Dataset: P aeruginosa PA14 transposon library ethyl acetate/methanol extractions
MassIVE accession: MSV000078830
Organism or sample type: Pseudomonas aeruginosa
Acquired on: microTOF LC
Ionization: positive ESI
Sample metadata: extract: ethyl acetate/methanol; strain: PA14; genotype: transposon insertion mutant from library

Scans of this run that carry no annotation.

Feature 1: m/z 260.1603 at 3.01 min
# Peak m/z	Abundance
103.8507	84
106.0513	86
118.0711	92
130.0663	64
133.0476	74
146.0615	191
147.0693	424
158.0572	61
159.0697	328
162.0549	153
172.0727	249
175.0629	999
186.0855	267
188.0715	76
189.0806	61
190.0899	89
198.0905	160
250.1520	104

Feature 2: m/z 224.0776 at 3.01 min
# Peak m/z	Abundance
134.0067	61
152.0478	196
153.0441	61
169.0690	66
170.0650	59
171.0520	43
174.9878	41
176.9580	59
179.0613	999
180.0678	198
181.0736	86
198.0726	91
207.0552	426
208.0584	84
212.0636	43
224.0810	48

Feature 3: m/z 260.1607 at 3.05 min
# Peak m/z	Abundance
130.0660	45
144.0407	45
146.0548	79
147.0585	42
159.0676	251
162.0516	37
167.0771	36
172.0813	98
173.0786	75
175.0624	402
176.0672	73
184.0826	63
186.0836	144
188.0693	59
214.1227	88
243.1541	44
258.1382	82
260.1636	999

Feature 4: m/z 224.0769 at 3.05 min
# Peak m/z	Abundance
102.0397	45
120.9486	34
131.9776	40
134.0064	52
152.0500	119
153.0435	77
170.0594	59
178.0341	91
179.0590	999
180.0627	136
181.0793	82
182.0730	45
195.0694	39
196.0879	110
197.0727	128
207.0528	432
222.1873	34
224.0796	107

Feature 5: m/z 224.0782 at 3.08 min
# Peak m/z	Abundance
120.0460	41
128.0457	35
130.0369	40
137.9681	41
150.0382	40
152.0473	40
153.0508	78
169.0685	47
171.0507	38
174.9790	41
178.0360	33
179.0594	999
180.0614	214
181.0767	107
197.0671	62
207.0574	267
208.0612	71
221.0865	35

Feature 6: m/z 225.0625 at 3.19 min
# Peak m/z	Abundance
96.0773	46
112.9675	37
125.0418	44
138.9585	54
153.0490	46
154.0601	66
156.9773	46
159.0686	47
171.0557	84
178.0281	102
179.0595	999
180.0647	129
184.9621	49
196.0861	35
197.0690	34
207.0603	185
208.0593	37
220.0932	49

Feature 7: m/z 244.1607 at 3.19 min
# Peak m/z	Abundance
120.0813	126
144.0843	146
154.0759	126
159.0677	999
160.0751	272
171.0640	141
172.0785	131
173.0791	161
174.0448	126
175.0638	136
176.0604	116
178.9989	157
184.0768	227
196.9220	177
202.1214	121
202.9556	172
216.1113	126
242.1222	136

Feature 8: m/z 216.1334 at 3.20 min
# Peak m/z	Abundance
117.0690	92
130.0698	81
158.0621	196
159.0672	999
160.0744	79
172.0730	331
174.0869	52
186.9829	73

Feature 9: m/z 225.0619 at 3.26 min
# Peak m/z	Abundance
93.9585	66
129.0506	33
131.0422	33
152.0483	51
152.1199	30
153.0406	44
170.0599	56
171.0732	37
179.0581	999
180.0625	175
183.0761	49
184.0570	37
184.9661	36
197.0657	61
198.0815	30
207.0551	292
208.0500	34

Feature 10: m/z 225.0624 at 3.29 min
# Peak m/z	Abundance
128.0534	25
130.0374	29
131.0424	25
148.9527	35
152.0493	20
153.0408	83
159.0656	36
170.0608	27
171.0558	52
179.0608	999
179.8587	16
180.0598	209
181.1373	37
184.0745	26
197.0747	21
207.0558	354
207.9808	18
208.0595	43

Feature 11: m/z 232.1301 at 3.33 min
# Peak m/z	Abundance
120.0464	80
130.0613	89
131.0541	37
144.0617	33
147.0683	46
152.9545	55
158.0570	107
159.0700	999
160.0671	129
162.0532	204
163.0567	42
172.0800	251
173.0815	148
175.0610	263
186.0900	352
198.0906	43
214.1200	33
230.0957	35

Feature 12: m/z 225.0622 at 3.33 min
# Peak m/z	Abundance
97.0607	29
102.0271	18
118.9663	17
125.0347	24
131.0423	18
152.0496	77
153.0488	50
170.0628	52
171.0474	32
178.0002	24
179.0593	999
180.0621	159
196.0058	23
197.0692	57
198.0765	24
206.0365	18
207.0525	268
208.0541	35

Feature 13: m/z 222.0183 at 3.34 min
# Peak m/z	Abundance
84.0815	79
119.0706	100
147.0528	68
152.0499	187
153.0449	71
158.0012	52
168.1008	79
170.0651	81
171.0689	84
179.0599	999
192.1696	54
207.0570	296

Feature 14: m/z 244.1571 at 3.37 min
# Peak m/z	Abundance
139.9217	110
146.0570	139
147.0679	103
158.0582	434
159.0672	999
160.0789	92
170.0896	92
172.0748	711
175.0661	206
184.0743	242
186.0958	128
198.0876	100
199.0962	124
208.9374	139
213.1134	100
217.1146	89
230.9244	114
242.1548	107

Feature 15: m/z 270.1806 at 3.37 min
# Peak m/z	Abundance
126.0485	327
144.0381	345
153.0487	233
158.0890	299
159.0661	999
168.0793	243
172.0722	364
174.0612	215
175.0634	187
184.0756	766
185.0812	476
186.0771	420
196.0143	420
197.0728	327
198.0956	215
201.0707	327
210.0907	205
257.0437	336

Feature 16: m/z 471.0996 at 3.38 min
# Peak m/z	Abundance
162.0567	35
179.0620	44
207.0620	38
216.1014	43
220.0265	49
225.0661	84
244.1698	153
245.1662	38
246.1452	40
247.0463	999
248.0466	110
249.0350	37
255.0548	55
258.1486	49
273.0540	37
291.1555	35
301.0486	44
400.6823	41

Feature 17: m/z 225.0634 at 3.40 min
# Peak m/z	Abundance
152.0486	112
153.0454	22
170.0581	45
171.0556	33
179.0607	999
180.0625	148
181.0732	21
197.0691	88
198.0741	16
207.0553	379
208.0575	45
225.0656	128

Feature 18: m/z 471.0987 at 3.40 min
# Peak m/z	Abundance
181.0771	65
204.9581	63
207.0550	51
244.0400	51
244.1671	184
247.0471	999
248.0555	135
262.0553	65
273.0538	78
281.0325	46
294.9422	46
301.2481	47
315.1609	51
356.1987	51
360.4458	74
404.7890	51
427.2132	57
455.1378	78

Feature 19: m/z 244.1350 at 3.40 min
# Peak m/z	Abundance
116.0435	104
120.0881	108
144.0459	134
146.9908	104
158.0571	215
159.0685	999
160.0761	223
162.0595	119
168.0758	131
170.0899	134
172.0767	396
175.0626	426
184.0727	330
196.0770	104
197.0869	134
198.0805	111
199.0449	115
200.1276	123

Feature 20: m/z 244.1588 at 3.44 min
# Peak m/z	Abundance
108.0361	209
110.0462	169
120.0391	192
145.0497	553
158.0589	339
159.0698	791
168.0673	164
172.0739	999
175.0550	169
177.0741	288
184.0757	553
185.0808	626
186.0491	294
188.0999	231
197.0867	192
202.0753	406
227.0884	203
242.1530	739

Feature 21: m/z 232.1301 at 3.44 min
# Peak m/z	Abundance
144.0703	71
146.0571	89
147.0692	638
158.0570	48
159.0801	32
162.0233	74
175.0613	610
178.0532	56
184.0741	58
186.0800	74
188.0663	141
189.0715	50
204.1010	61
218.0078	76
230.1331	30
232.1338	999

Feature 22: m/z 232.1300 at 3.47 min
# Peak m/z	Abundance
133.0489	40
146.0603	102
147.0674	275
148.0699	36
159.0663	162
168.9277	37
172.0786	36
173.0744	44
175.0613	718
176.0560	128
188.0677	209
195.0694	49
227.9632	53
230.1597	86
232.1331	999

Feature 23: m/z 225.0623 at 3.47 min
# Peak m/z	Abundance
101.9496	88
126.9733	55
152.0410	80
158.9878	86
170.0646	77
171.0520	66
178.0531	80
179.0579	999
180.0657	146
185.0872	83
186.0858	86
192.0189	80
196.0588	80
197.0709	160
206.0968	63
207.0543	475
208.0644	138
225.0629	127

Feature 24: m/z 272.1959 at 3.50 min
# Peak m/z	Abundance
132.9021	69
144.0723	82
145.0320	113
159.0661	999
160.0690	349
168.0775	93
170.0566	85
172.0728	498
173.0832	105
174.0809	73
175.0676	122
184.0777	803
185.0817	307
186.0921	171
198.0951	138
199.1013	78
228.1561	87
270.1855	952

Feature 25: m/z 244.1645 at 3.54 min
# Peak m/z	Abundance
115.0568	31
135.8873	24
146.0572	31
159.0665	579
160.0672	60
161.0684	34
162.0617	31
168.0814	67
172.0742	213
173.0782	52
174.0782	22
175.0605	46
183.0638	23
184.0805	119
185.0746	30
213.0764	31
242.1560	95
244.1678	999

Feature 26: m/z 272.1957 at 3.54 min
# Peak m/z	Abundance
157.0730	111
159.0657	597
168.0795	198
170.0619	102
172.0767	456
173.0770	159
175.0576	267
182.0894	93
184.0776	456
185.0838	231
188.0650	186
195.1231	111
202.0936	123
217.0397	90
236.2369	99
246.1155	102
256.1352	132
270.1842	999

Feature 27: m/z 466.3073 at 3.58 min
# Peak m/z	Abundance
123.0773	218
133.1004	226
146.1033	161
157.1015	269
159.1166	258
161.1303	383
198.1140	319
199.1472	394
209.1337	458
213.1611	337
225.1623	179
227.1796	233
309.2588	175
319.2417	326
337.2542	999
338.2562	286
412.2795	609
413.2918	365

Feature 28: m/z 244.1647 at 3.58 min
# Peak m/z	Abundance
68.9405	34
118.0432	43
146.0532	41
158.0537	66
159.0674	999
160.0708	188
161.0359	54
162.0610	42
172.0748	283
173.0681	75
175.0655	92
181.9270	36
184.0766	220
185.0800	101
186.0882	97
188.0649	35
189.0715	36
242.1573	140

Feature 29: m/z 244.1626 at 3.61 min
# Peak m/z	Abundance
145.0527	52
146.0618	144
147.0649	90
159.0663	999
160.0691	209
161.0773	78
169.0936	53
172.0772	346
173.0787	138
174.0563	146
175.0621	220
176.0676	146
184.0749	269
185.0845	192
186.0877	81
188.0752	49
200.0726	67
242.1548	99

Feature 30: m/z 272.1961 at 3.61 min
# Peak m/z	Abundance
116.0296	27
158.0540	30
159.0676	273
168.0808	22
172.0742	185
175.0675	32
183.0809	27
184.0771	179
185.0799	186
186.0820	55
198.0917	69
199.0962	50
200.1228	24
205.0217	24
228.1077	32
245.9353	28
270.1868	501
272.2002	999
